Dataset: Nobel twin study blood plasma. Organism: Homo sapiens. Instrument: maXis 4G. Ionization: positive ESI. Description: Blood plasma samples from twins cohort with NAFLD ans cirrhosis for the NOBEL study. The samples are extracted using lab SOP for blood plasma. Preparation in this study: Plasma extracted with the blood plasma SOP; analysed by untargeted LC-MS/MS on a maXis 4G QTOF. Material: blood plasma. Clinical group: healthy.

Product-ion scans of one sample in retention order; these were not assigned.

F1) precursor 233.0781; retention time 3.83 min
233.0801 [100]
163.0265 [11]
99.0424 [8]
220.1181 [6]
133.0247 [6]
206.9822 [5]
162.0086 [4]
193.9364 [4]
81.0692 [4]
105.0370 [4]

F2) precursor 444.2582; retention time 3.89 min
444.2557 [100]
230.1399 [45]
173.0778 [37]
216.1238 [31]
405.1143 [19]
299.1401 [19]
146.0589 [17]
331.7042 [17]
339.9931 [16]
133.0061 [15]

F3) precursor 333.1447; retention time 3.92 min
333.1475 [100]
255.1127 [70]
301.1197 [68]
191.0836 [50]
216.1020 [30]
215.1189 [28]
315.1369 [22]
331.2085 [21]
174.0907 [20]
256.1156 [14]

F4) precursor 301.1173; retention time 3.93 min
255.1115 [100]
299.1396 [84]
301.1200 [73]
256.1211 [47]
227.1192 [39]
199.0822 [38]
153.0252 [28]
227.0802 [28]
237.0982 [28]
247.0566 [24]

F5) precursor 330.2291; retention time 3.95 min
255.1124 [100]
301.1178 [65]
330.2309 [29]
257.1304 [14]
109.1016 [12]
231.1143 [11]
283.1133 [10]
125.0980 [9]
227.1205 [8]
285.0945 [8]

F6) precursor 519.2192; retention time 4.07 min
519.2227 [100]
498.4835 [32]
343.1865 [29]
123.1209 [16]
422.1038 [13]
162.1349 [12]
325.6544 [12]
507.5185 [12]
98.0338 [11]
343.1130 [11]

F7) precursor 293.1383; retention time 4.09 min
293.1416 [100]
227.1163 [70]
286.1301 [68]
213.1068 [45]
287.1353 [41]
285.1220 [39]
136.0757 [35]
225.1023 [35]
212.0929 [32]
198.0881 [25]

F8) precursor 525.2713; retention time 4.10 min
331.2278 [100]
349.2399 [46]
313.2148 [38]
332.2297 [32]
295.2080 [19]
271.2014 [12]
171.1201 [12]
299.0851 [11]
185.1317 [11]
183.1157 [11]

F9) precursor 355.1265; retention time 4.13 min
323.1003 [100]
355.1285 [99]
279.1102 [28]
324.1031 [14]
325.0779 [10]
325.1146 [8]
337.0806 [7]
320.0601 [5]
271.1459 [4]
122.0611 [4]

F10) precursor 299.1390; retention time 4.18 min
299.1415 [100]
255.1152 [15]
211.1242 [15]
239.1209 [14]
271.1447 [14]
212.1281 [12]
224.0935 [11]
283.1015 [11]
241.0915 [9]
83.0863 [8]

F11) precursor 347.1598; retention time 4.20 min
215.1167 [100]
347.1629 [88]
315.1345 [40]
216.1210 [14]
187.1217 [10]
172.0985 [8]
345.1453 [7]
130.0657 [7]
293.1132 [7]
285.1140 [7]

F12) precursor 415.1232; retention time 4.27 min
181.0862 [100]
351.1122 [25]
182.0889 [23]
355.0987 [20]
223.0893 [14]
397.1981 [14]
337.0950 [13]
398.1176 [13]
352.1207 [11]
299.1514 [11]

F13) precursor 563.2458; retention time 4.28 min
563.2522 [100]
387.2148 [53]
388.2127 [32]
331.2287 [25]
389.2278 [22]
199.0219 [16]
561.3254 [16]
413.1362 [16]
492.1325 [14]
300.1410 [12]

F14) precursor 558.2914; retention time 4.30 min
347.2250 [100]
365.2345 [45]
348.2254 [44]
329.2101 [32]
387.2076 [18]
163.0013 [14]
149.1380 [14]
366.2388 [13]
143.0782 [13]
271.2074 [12]

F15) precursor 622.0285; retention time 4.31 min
622.0305 [100]
540.0088 [11]
393.9694 [7]
475.9995 [6]
225.9333 [5]
415.9723 [5]
290.9236 [5]
508.2120 [5]
246.9186 [4]
455.9941 [4]

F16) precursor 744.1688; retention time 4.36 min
744.1736 [100]
341.1145 [22]
293.0337 [19]
299.1355 [19]
578.0609 [16]
607.1318 [15]
197.1308 [15]
397.0687 [15]
312.0221 [14]
379.0480 [14]

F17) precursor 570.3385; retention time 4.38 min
570.3419 [100]
184.0745 [52]
552.3329 [22]
104.1067 [15]
412.2055 [13]
452.2352 [12]
197.0869 [6]
333.2362 [6]
399.1289 [6]
124.9979 [6]

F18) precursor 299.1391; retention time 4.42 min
299.1399 [100]
211.1215 [28]
271.1408 [26]
225.1006 [19]
224.0934 [18]
239.1151 [14]
267.1596 [9]
208.1074 [9]
226.1158 [8]
212.1056 [8]

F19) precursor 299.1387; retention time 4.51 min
299.1400 [100]
182.0850 [11]
194.8966 [10]
211.1270 [10]
224.0959 [9]
241.1368 [9]
85.0266 [9]
212.1283 [9]
209.1107 [8]
187.0444 [7]

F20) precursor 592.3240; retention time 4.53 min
184.0731 [100]
343.1621 [69]
592.3260 [55]
104.1074 [32]
574.3100 [20]
344.1726 [17]
185.0767 [17]
180.1025 [16]
590.3007 [15]
337.9178 [14]

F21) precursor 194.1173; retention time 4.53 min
135.0423 [100]
138.0645 [62]
136.0452 [47]
133.0991 [41]
149.1346 [35]
172.9794 [34]
165.0893 [33]
171.9728 [31]
150.0605 [28]
151.0384 [27]

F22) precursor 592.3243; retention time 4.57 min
184.0741 [100]
592.3284 [62]
104.1062 [57]
590.3170 [33]
343.1623 [30]
576.3304 [23]
173.1264 [22]
216.0550 [15]
323.1049 [15]
270.7012 [14]

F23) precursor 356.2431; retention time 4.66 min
356.2438 [100]
195.9646 [34]
199.0180 [20]
210.1005 [19]
135.0028 [18]
143.0859 [18]
232.0803 [18]
158.0727 [17]
157.0215 [17]
213.0757 [17]

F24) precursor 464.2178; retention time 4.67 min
464.2202 [100]
297.1213 [27]
298.1249 [24]
404.2032 [20]
445.2166 [19]
461.2165 [17]
139.0092 [15]
299.1438 [14]
316.1479 [13]
302.1777 [13]

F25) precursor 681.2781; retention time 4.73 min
299.1389 [100]
429.1657 [73]
430.1728 [26]
300.1461 [22]
369.1480 [22]
351.1313 [15]
411.1656 [14]
285.1187 [13]
239.1190 [11]
650.2564 [11]

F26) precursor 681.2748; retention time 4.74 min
299.1393 [100]
429.1674 [87]
300.1447 [31]
369.1552 [26]
681.2771 [20]
280.0558 [19]
199.1147 [15]
305.0342 [15]
546.2262 [15]
152.0702 [14]

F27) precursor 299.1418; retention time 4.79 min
207.1014 [100]
85.0281 [67]
249.1123 [63]
243.1544 [44]
299.1399 [43]
153.0912 [35]
179.0710 [29]
221.1147 [24]
281.1335 [23]
280.3169 [20]

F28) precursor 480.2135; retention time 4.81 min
302.1732 [100]
299.1344 [36]
303.1786 [30]
287.1362 [25]
123.0412 [20]
304.1776 [19]
158.1269 [16]
183.1071 [16]
405.1771 [16]
325.1129 [15]

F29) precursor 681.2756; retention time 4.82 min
299.1394 [100]
429.1652 [75]
300.1446 [26]
649.2456 [19]
430.1706 [17]
369.1450 [16]
411.1503 [13]
271.1427 [11]
225.1018 [10]
285.1241 [9]

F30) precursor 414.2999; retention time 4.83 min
414.3015 [100]
357.2020 [23]
336.1530 [23]
412.2779 [22]
333.0986 [22]
336.9429 [20]
184.0711 [18]
387.1529 [18]
115.0447 [16]
119.0851 [16]

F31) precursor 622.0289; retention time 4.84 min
622.0280 [100]
414.3020 [10]
558.0175 [8]
540.0012 [8]
287.9483 [5]
267.9415 [5]
393.9653 [5]
329.9550 [4]
475.9977 [4]
285.9527 [4]

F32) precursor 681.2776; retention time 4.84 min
299.1389 [100]
429.1629 [79]
430.1672 [37]
300.1453 [31]
267.1151 [12]
681.2769 [11]
254.1109 [10]
301.1499 [10]
104.1074 [10]
226.1124 [9]

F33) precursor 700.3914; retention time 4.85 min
204.0859 [100]
138.0534 [64]
186.0744 [31]
285.2548 [27]
222.0966 [24]
205.0916 [18]
168.0680 [16]
126.0552 [16]
144.0662 [14]
135.1172 [7]

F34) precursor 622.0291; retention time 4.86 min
622.0320 [100]
540.0066 [14]
247.9312 [9]
184.0744 [9]
289.9402 [7]
558.0160 [7]
351.9549 [6]
267.9396 [6]
212.9193 [5]
477.9908 [5]

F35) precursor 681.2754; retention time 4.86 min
299.1425 [100]
429.1664 [47]
300.1413 [42]
226.1053 [27]
649.2503 [26]
572.7482 [25]
563.5520 [25]
181.1038 [25]
315.1317 [25]
580.2240 [25]

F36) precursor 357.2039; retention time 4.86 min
357.2039 [100]
355.2234 [19]
337.2858 [18]
266.0135 [17]
355.1638 [17]
145.1024 [15]
345.1467 [15]
131.0011 [14]
212.1328 [14]
255.1263 [13]

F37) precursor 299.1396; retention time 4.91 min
299.1415 [100]
221.1147 [30]
271.1456 [19]
212.1349 [19]
239.1210 [16]
285.1196 [16]
224.0935 [12]
173.0190 [11]
241.0947 [11]
249.1078 [10]

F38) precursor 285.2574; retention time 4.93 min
285.2542 [100]
123.1128 [22]
121.1012 [20]
209.1567 [20]
145.9437 [19]
151.1465 [19]
155.1055 [19]
116.0086 [17]
112.9728 [16]
204.1841 [16]

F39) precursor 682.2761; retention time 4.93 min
299.1434 [100]
649.2467 [100]
187.0872 [70]
505.3224 [62]
682.2821 [51]
333.1462 [49]
269.1242 [44]
429.1715 [43]
483.1704 [42]
148.0681 [37]

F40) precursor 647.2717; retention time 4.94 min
299.1396 [100]
647.2735 [86]
313.1170 [53]
253.0954 [52]
329.1496 [43]
629.2653 [39]
325.1276 [33]
271.1049 [25]
327.1396 [23]
301.1156 [23]

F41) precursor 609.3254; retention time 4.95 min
184.0726 [100]
104.1087 [81]
180.1020 [81]
304.1798 [64]
303.1696 [63]
181.1063 [40]
568.2352 [29]
412.1862 [27]
436.1127 [27]
164.0714 [25]

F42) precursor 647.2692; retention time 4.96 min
299.1429 [100]
647.2733 [65]
313.1168 [62]
253.0941 [49]
271.1078 [41]
255.1128 [31]
629.2561 [30]
314.1272 [29]
300.1427 [25]
630.2562 [24]

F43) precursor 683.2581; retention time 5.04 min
649.2556 [100]
681.2797 [79]
461.1534 [54]
188.0707 [53]
629.2242 [53]
333.1459 [48]
271.2036 [43]
650.2476 [42]
649.2172 [40]
148.0742 [37]

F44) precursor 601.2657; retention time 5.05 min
299.1404 [100]
285.1198 [64]
601.2696 [52]
271.1067 [44]
303.1412 [44]
598.3254 [38]
271.1432 [34]
297.1253 [32]
300.1416 [30]
225.0546 [27]

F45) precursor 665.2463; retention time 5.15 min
333.1080 [100]
315.1330 [96]
188.0712 [48]
205.0985 [41]
443.1335 [28]
189.0736 [28]
334.1137 [19]
211.0837 [18]
231.0720 [18]
316.1284 [18]

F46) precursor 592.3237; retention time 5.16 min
184.0731 [100]
592.3268 [51]
589.3062 [47]
590.3073 [43]
104.1066 [37]
464.2183 [24]
465.2290 [23]
333.1826 [16]
346.1896 [14]
347.1950 [12]

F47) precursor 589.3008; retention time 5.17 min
184.0741 [100]
589.3030 [65]
346.1945 [34]
464.2161 [25]
348.2055 [16]
333.1837 [15]
586.2754 [14]
406.2107 [13]
587.2894 [13]
299.1351 [12]

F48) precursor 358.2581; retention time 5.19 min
358.2603 [100]
137.1297 [18]
155.1411 [13]
95.0866 [7]
81.0688 [5]
191.1412 [4]
118.0840 [4]
253.0786 [4]
236.0676 [3]
265.0969 [3]

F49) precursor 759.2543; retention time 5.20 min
519.1528 [100]
235.0639 [64]
271.0859 [59]
253.0750 [51]
537.1652 [45]
520.1566 [29]
475.1602 [18]
315.0749 [17]
431.1716 [11]
538.1644 [11]

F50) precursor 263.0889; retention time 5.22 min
263.0898 [100]
202.0924 [19]
173.0866 [10]
246.0913 [9]
231.1044 [8]
145.0655 [7]
203.0503 [7]
187.1137 [7]
158.1118 [6]
95.0859 [6]

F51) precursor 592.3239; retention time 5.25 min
184.0733 [100]
592.3282 [92]
104.1063 [29]
124.9992 [13]
574.3161 [8]
185.0742 [8]
590.3134 [7]
309.1574 [7]
138.0495 [6]
489.0083 [5]

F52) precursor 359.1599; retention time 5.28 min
359.1563 [100]
225.1067 [25]
222.0921 [24]
285.1215 [18]
226.1049 [18]
271.1433 [16]
241.1254 [16]
344.1458 [16]
207.0377 [14]
107.0469 [13]

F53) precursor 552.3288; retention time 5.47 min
184.0722 [100]
552.3319 [59]
104.1068 [29]
124.9985 [7]
86.0984 [7]
526.9977 [6]
195.1280 [6]
105.1145 [5]
287.0832 [5]
335.2336 [5]

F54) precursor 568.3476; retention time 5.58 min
356.2948 [100]
184.0737 [60]
136.9206 [51]
374.3065 [49]
392.3160 [39]
355.2661 [31]
357.2991 [29]
104.1063 [24]
175.1462 [24]
285.2531 [21]

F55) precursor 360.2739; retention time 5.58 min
360.2755 [100]
85.0261 [32]
132.0228 [15]
118.0844 [15]
314.1439 [15]
115.0410 [12]
149.1323 [12]
211.0299 [12]
316.9278 [12]
177.1207 [12]

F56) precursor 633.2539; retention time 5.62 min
299.1405 [100]
271.1438 [22]
300.1464 [22]
427.1501 [21]
225.1031 [15]
257.1270 [13]
633.2556 [13]
159.1184 [11]
142.9367 [11]
351.0968 [10]

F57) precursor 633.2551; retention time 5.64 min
299.1376 [100]
184.0759 [46]
418.3384 [29]
400.3342 [29]
381.3188 [26]
171.1171 [25]
198.0928 [23]
417.3325 [22]
328.8304 [22]
399.3283 [21]

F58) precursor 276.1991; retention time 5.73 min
259.1737 [100]
163.1480 [24]
260.1767 [14]
276.1987 [12]
83.0866 [9]
181.1578 [8]
240.1016 [6]
219.0601 [5]
261.1731 [5]
115.0787 [4]

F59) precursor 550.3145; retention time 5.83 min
550.3183 [100]
184.0741 [81]
104.1054 [19]
232.0705 [12]
168.0908 [11]
194.8781 [10]
154.0833 [10]
259.0980 [10]
236.1453 [10]
97.0621 [9]

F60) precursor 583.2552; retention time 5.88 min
583.2612 [100]
297.1223 [37]
299.1360 [24]
581.2604 [22]
298.1281 [14]
225.1011 [11]
553.2609 [11]
287.1391 [10]
269.1271 [9]
300.1480 [8]

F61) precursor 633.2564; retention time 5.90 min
633.2635 [100]
299.1385 [90]
184.0754 [24]
299.1073 [16]
283.1034 [16]
267.1107 [13]
229.0942 [12]
365.1322 [12]
400.1551 [12]
300.1461 [11]

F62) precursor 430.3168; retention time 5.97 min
430.3221 [100]
85.0289 [17]
211.1449 [7]
427.2276 [7]
287.2216 [6]
205.1936 [6]
325.2320 [5]
288.2314 [5]
178.0695 [5]
387.2193 [5]

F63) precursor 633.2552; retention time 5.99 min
633.2592 [100]
299.1384 [90]
184.0742 [40]
255.1127 [40]
241.1026 [30]
284.1101 [28]
301.1483 [27]
301.1148 [25]
335.1548 [21]
180.0663 [21]

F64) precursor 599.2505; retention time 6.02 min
299.1397 [100]
184.0745 [32]
599.2452 [27]
243.1107 [25]
300.1409 [23]
464.1877 [17]
251.1174 [15]
255.1164 [12]
581.2332 [12]
299.1083 [11]

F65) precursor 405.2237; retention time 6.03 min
405.2285 [100]
329.2274 [12]
175.1112 [12]
403.1055 [11]
403.2069 [10]
370.1089 [10]
207.1371 [9]
198.0062 [9]
390.2687 [8]
367.1631 [8]

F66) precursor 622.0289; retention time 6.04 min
622.0281 [100]
540.0085 [11]
228.9078 [8]
413.9706 [5]
558.0190 [5]
227.9240 [5]
475.9901 [4]
600.2536 [4]
329.9533 [4]
620.3980 [4]

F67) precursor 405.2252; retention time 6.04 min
405.2255 [100]
403.2026 [19]
265.1083 [7]
317.2350 [7]
329.2080 [7]
263.0024 [7]
123.0420 [6]
185.1348 [6]
206.1227 [6]
313.1783 [6]

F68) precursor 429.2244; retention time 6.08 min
429.2289 [100]
119.0838 [21]
288.1130 [20]
115.0736 [14]
182.1018 [13]
122.0583 [12]
322.8313 [11]
121.0994 [11]
229.1888 [11]
242.0564 [11]

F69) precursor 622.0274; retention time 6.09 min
622.0290 [100]
540.0065 [21]
558.0143 [9]
455.9966 [6]
393.9706 [6]
104.1063 [5]
267.9416 [5]
318.1870 [4]
185.9481 [4]
245.9384 [4]

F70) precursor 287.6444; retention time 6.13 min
184.0733 [100]
279.1440 [56]
91.0539 [54]
180.9572 [49]
261.2245 [43]
162.9470 [41]
104.1072 [40]
136.9294 [34]
119.0916 [33]
278.8276 [30]

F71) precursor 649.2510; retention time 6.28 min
299.1392 [100]
649.2499 [59]
300.1436 [15]
429.1542 [9]
271.1452 [9]
270.1097 [9]
315.1384 [8]
255.1121 [8]
227.0822 [7]
280.2309 [7]

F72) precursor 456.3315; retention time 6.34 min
456.3332 [100]
131.0895 [22]
135.1139 [17]
85.0285 [16]
313.1961 [16]
249.2200 [15]
417.0846 [15]
295.1884 [14]
412.2441 [11]
213.9704 [10]

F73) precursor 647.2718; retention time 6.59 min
299.1404 [100]
647.2768 [62]
300.1456 [27]
281.1231 [12]
269.0917 [10]
327.1309 [9]
229.0927 [9]
443.1816 [9]
515.2229 [9]
529.5721 [8]

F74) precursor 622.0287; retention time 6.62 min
622.0273 [100]
540.0084 [16]
245.9389 [6]
289.9409 [5]
558.0162 [5]
351.9579 [5]
331.9534 [4]
477.9919 [4]
265.9464 [4]
290.9261 [4]

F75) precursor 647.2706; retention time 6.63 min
299.1381 [100]
647.2717 [25]
300.1458 [14]
233.0947 [13]
187.0866 [9]
239.1154 [9]
241.0953 [8]
192.0893 [7]
284.1142 [7]
154.9380 [6]

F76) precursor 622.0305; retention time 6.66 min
622.0305 [100]
540.0087 [12]
309.9489 [7]
269.9374 [6]
393.9687 [6]
415.9648 [6]
331.9558 [6]
225.9349 [5]
455.9778 [5]
274.9363 [5]

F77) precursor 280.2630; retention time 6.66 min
280.2660 [100]
95.0879 [18]
124.9914 [17]
241.9978 [12]
86.0592 [11]
262.2504 [11]
127.0744 [10]
135.1205 [10]
163.1460 [10]
151.1492 [9]

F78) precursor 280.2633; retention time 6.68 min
280.2644 [100]
95.0844 [11]
121.0993 [7]
145.1037 [7]
135.1154 [6]
165.0594 [6]
261.1837 [5]
97.1035 [5]
265.2043 [5]
111.1165 [5]

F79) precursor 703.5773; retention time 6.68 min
184.0726 [100]
703.5671 [15]
86.0969 [12]
124.9979 [12]
120.0814 [10]
84.0447 [9]
280.2683 [9]
84.0810 [8]
217.9131 [7]
664.1552 [6]

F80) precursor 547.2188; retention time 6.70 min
530.2004 [100]
184.0717 [67]
295.1027 [33]
531.2041 [26]
531.2319 [22]
230.0952 [20]
211.1317 [19]
109.0987 [18]
361.1415 [18]
335.0751 [16]

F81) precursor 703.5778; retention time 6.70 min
184.0724 [100]
185.0759 [19]
120.0807 [18]
703.5689 [15]
125.0010 [7]
264.2663 [7]
169.1266 [6]
596.8027 [6]
136.0769 [5]
241.0461 [5]

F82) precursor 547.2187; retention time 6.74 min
184.0732 [100]
530.1954 [47]
544.3399 [44]
547.2168 [44]
529.2009 [38]
531.2267 [28]
484.1876 [27]
229.0962 [23]
328.1064 [22]
541.2792 [21]

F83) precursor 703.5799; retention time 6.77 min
184.0744 [100]
703.5729 [25]
437.1973 [19]
268.2702 [10]
269.2669 [10]
185.0763 [10]
116.0710 [5]
438.1953 [5]
484.7964 [5]
197.1233 [5]

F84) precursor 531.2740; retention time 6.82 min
119.0850 [100]
133.0643 [13]
531.2761 [11]
263.1253 [9]
415.2064 [9]
120.0905 [8]
397.1992 [7]
247.1303 [4]
118.0881 [4]
135.0789 [3]

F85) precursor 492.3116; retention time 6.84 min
184.0753 [100]
492.3101 [82]
104.1071 [36]
437.2002 [27]
258.1107 [25]
490.3007 [23]
86.0974 [21]
431.2274 [17]
374.1074 [13]
100.9888 [12]

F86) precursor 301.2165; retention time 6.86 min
301.2176 [100]
93.0704 [65]
117.0700 [48]
131.0855 [40]
129.0700 [39]
143.0863 [38]
199.1101 [31]
91.0549 [27]
95.0881 [20]
231.1386 [20]

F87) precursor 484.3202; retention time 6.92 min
440.3325 [100]
484.3224 [93]
441.3325 [70]
381.2565 [53]
185.0971 [46]
363.2431 [29]
335.2499 [18]
126.0255 [16]
439.7283 [13]
318.2498 [13]

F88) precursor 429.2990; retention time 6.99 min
429.3004 [100]
159.1168 [44]
184.0737 [37]
135.1184 [31]
105.0723 [26]
149.1311 [25]
342.9011 [23]
243.2091 [22]
415.1317 [20]
427.2046 [20]

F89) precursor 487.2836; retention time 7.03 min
431.2209 [100]
104.1060 [50]
184.0735 [39]
432.2228 [22]
158.0991 [17]
409.1675 [17]
228.9926 [15]
131.0863 [15]
404.1760 [15]
97.1035 [14]

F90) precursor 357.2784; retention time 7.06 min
357.2819 [100]
147.1156 [18]
261.1860 [17]
195.1413 [16]
105.0695 [12]
133.1044 [12]
161.1301 [11]
175.1488 [10]
159.1165 [9]
215.1870 [9]

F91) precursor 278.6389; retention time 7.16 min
184.0766 [100]
240.1006 [64]
136.9296 [61]
180.9579 [54]
112.9907 [52]
131.0035 [42]
270.1357 [40]
81.0697 [38]
196.1632 [35]
142.9925 [34]

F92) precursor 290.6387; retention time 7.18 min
184.0728 [100]
104.1076 [31]
86.0956 [23]
240.0966 [22]
118.9216 [19]
228.9741 [13]
162.9440 [13]
198.9670 [13]
117.0703 [12]
210.9680 [12]

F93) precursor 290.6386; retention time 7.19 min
184.0744 [100]
104.1059 [77]
112.9897 [52]
86.0965 [37]
240.0976 [27]
162.9469 [26]
236.9877 [24]
180.9573 [22]
131.0025 [20]
154.9431 [17]

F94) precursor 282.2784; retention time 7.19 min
282.2805 [100]
252.2675 [11]
137.1304 [5]
254.2872 [4]
121.1074 [4]
193.0382 [4]
109.1023 [3]
121.0631 [3]
264.2589 [3]
223.2117 [3]

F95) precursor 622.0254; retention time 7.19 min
622.0276 [100]
505.2336 [11]
104.1057 [9]
564.3024 [8]
558.0318 [7]
86.0967 [6]
475.9911 [6]
247.9325 [6]
540.0115 [6]
243.9452 [5]

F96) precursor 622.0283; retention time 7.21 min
622.0305 [100]
282.2837 [9]
393.9733 [9]
540.0067 [8]
248.9123 [6]
475.9943 [6]
250.9108 [6]
184.0678 [5]
229.9193 [5]
228.9092 [5]

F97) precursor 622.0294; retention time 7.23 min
622.0315 [100]
540.0058 [11]
477.9887 [8]
245.9363 [6]
457.9790 [6]
184.0723 [5]
331.9498 [4]
393.9639 [4]
104.1060 [4]
287.9485 [4]

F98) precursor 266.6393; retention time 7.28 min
184.0781 [100]
216.9805 [46]
118.9213 [32]
167.0367 [31]
162.9469 [28]
169.0470 [27]
160.9331 [26]
221.1137 [26]
116.9816 [25]
185.0696 [24]

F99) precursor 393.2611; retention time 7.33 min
393.2621 [100]
391.2426 [11]
391.1819 [8]
167.0367 [6]
371.2768 [6]
166.9721 [5]
217.1584 [5]
163.1452 [5]
320.2318 [5]
265.1838 [4]

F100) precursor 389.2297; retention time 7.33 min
389.2309 [100]
128.0596 [7]
387.3199 [7]
353.2669 [6]
387.2135 [6]
147.1184 [6]
371.2621 [5]
207.1057 [5]
273.1051 [5]
327.0627 [5]

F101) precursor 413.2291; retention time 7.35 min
413.2278 [100]
397.3060 [25]
161.1347 [17]
133.0664 [15]
411.2236 [15]
145.1029 [14]
237.1091 [14]
139.1122 [13]
205.0936 [13]
386.2341 [12]

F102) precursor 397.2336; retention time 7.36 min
397.2315 [100]
85.0281 [38]
395.2200 [37]
298.2391 [28]
165.0861 [26]
184.0753 [26]
202.1073 [22]
355.2308 [18]
395.2823 [16]
157.0821 [16]

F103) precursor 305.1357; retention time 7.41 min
305.1365 [100]
285.2962 [54]
83.0832 [24]
280.1332 [23]
303.3104 [20]
86.0951 [20]
242.2525 [18]
128.0371 [17]
98.1034 [15]
124.1184 [15]

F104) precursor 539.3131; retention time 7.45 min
184.0731 [100]
124.9993 [9]
146.9815 [5]
86.0964 [5]
337.2759 [4]
483.2508 [3]
539.3173 [3]
104.1057 [2]
308.2583 [1]
154.0010 [1]

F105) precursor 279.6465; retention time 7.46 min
240.1004 [100]
184.0719 [34]
124.9991 [24]
86.0957 [20]
240.0361 [15]
162.9471 [14]
104.1078 [13]
198.9704 [11]
136.9297 [10]
145.0985 [10]

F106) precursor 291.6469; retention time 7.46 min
240.0991 [100]
184.0730 [99]
249.1834 [65]
125.0000 [55]
104.1057 [44]
86.0955 [37]
181.0247 [21]
167.0451 [18]
105.0708 [18]
162.9467 [13]

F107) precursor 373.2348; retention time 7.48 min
373.2368 [100]
371.2195 [14]
371.3116 [3]
131.0858 [3]
363.1278 [3]
167.0676 [2]
81.0707 [2]
107.0469 [2]
125.0021 [2]
86.0936 [2]

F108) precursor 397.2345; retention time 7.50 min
397.2343 [100]
159.1171 [7]
227.1762 [6]
145.1011 [5]
85.0269 [5]
123.1165 [5]
107.0844 [4]
161.1349 [4]
213.1606 [4]
173.1311 [4]

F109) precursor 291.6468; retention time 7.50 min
249.1833 [100]
240.1003 [47]
184.0760 [24]
104.1059 [21]
124.9984 [20]
275.2024 [19]
210.9686 [18]
273.1469 [16]
219.1775 [14]
265.1457 [13]

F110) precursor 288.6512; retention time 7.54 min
184.0732 [100]
240.0997 [62]
237.9919 [50]
124.9967 [43]
104.1076 [41]
86.0940 [25]
241.1046 [24]
258.0046 [24]
255.9999 [22]
279.1291 [21]

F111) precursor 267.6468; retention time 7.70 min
184.0730 [100]
240.1007 [92]
86.0971 [26]
158.0378 [20]
112.9926 [18]
155.0477 [15]
104.1099 [11]
162.9437 [11]
118.9183 [10]
180.9541 [10]

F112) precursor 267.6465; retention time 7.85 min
184.0710 [100]
104.1069 [92]
162.9463 [63]
136.9313 [45]
118.9187 [29]
180.9574 [26]
185.0792 [23]
112.9906 [19]
198.9713 [19]
86.0971 [17]

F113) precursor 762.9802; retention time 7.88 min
104.1072 [100]
184.0727 [93]
762.9831 [56]
518.3262 [26]
478.3367 [23]
760.5889 [16]
459.2546 [16]
125.0006 [14]
540.8218 [13]
286.9360 [12]

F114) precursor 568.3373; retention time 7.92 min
568.3400 [100]
184.0734 [87]
104.1076 [85]
509.2636 [61]
510.2687 [16]
86.0950 [14]
146.9814 [12]
105.1107 [8]
162.9439 [7]
363.2856 [7]

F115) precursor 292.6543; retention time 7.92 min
104.1046 [100]
136.9307 [87]
240.1005 [76]
209.0075 [75]
184.0704 [67]
154.9357 [63]
86.0950 [62]
228.9738 [56]
112.9874 [56]
221.1199 [56]

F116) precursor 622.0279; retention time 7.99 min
622.0290 [100]
540.0093 [16]
184.0702 [14]
245.9375 [11]
119.0855 [9]
133.0867 [8]
285.9444 [7]
104.1046 [7]
393.9785 [6]
247.9373 [6]

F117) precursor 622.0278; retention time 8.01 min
622.0279 [100]
540.0015 [19]
184.0749 [13]
363.2891 [10]
93.0706 [9]
393.9709 [8]
104.1084 [8]
475.9971 [8]
245.9353 [7]
331.9483 [7]

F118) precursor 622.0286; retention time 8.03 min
622.0287 [100]
184.0736 [23]
618.4100 [7]
504.3427 [6]
123.0805 [5]
125.9887 [5]
518.3256 [5]
254.9258 [4]
335.0714 [4]
396.9146 [4]
